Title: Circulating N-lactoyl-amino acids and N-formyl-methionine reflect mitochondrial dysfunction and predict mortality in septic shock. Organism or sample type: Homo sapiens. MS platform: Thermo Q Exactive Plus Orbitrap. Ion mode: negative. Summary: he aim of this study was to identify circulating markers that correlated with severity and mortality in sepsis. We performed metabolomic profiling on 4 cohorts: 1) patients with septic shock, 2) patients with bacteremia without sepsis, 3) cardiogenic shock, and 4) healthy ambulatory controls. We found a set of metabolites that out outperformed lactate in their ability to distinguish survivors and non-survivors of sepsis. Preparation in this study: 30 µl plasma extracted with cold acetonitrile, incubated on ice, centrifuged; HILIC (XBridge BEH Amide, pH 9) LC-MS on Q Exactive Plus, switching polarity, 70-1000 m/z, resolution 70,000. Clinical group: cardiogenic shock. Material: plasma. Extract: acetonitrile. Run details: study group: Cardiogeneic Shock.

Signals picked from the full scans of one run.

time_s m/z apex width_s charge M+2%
888 257.960 3.3e4 56 - -
889 248.987 1.0e5 57 - -
889 396.865 5.0e4 35 - -
889 167.021 3.1e4 31 - -
889 173.034 2.9e4 32 - -
890 292.892 3.5e5 75 - -
890 254.961 3.4e5 58 - -
890 198.991 9.2e4 61 - -
890 334.939 8.3e4 56 1 -
890 156.944 7.8e4 85 - -
890 252.979 6.6e4 70 - -
892 197.994 1.4e5 62 - -
892 288.909 1.4e5 120 - -
892 311.902 1.1e5 87 - -
892 74.025 6.9e4 14 - -
892 82.954 6.2e4 32 - -
892 123.902 4.0e4 70 - -
892 417.905 3.7e4 45 - -
895 276.943 6.7e4 53 - -
895 255.960 3.5e4 55 - -
897 418.902 1.3e5 49 1 15
897 293.891 7.2e4 75 - -
897 278.997 4.6e4 56 - -
898 74.025 6.4e4 8 - -
898 440.885 4.1e4 45 - -
901 122.025 7.6e4 69 - -
901 270.935 5.6e4 61 - -
901 270.943 4.0e4 49 - -
908 74.025 6.3e4 9 - -
908 198.966 3.8e4 53 - -
923 74.025 7.1e4 16 - -
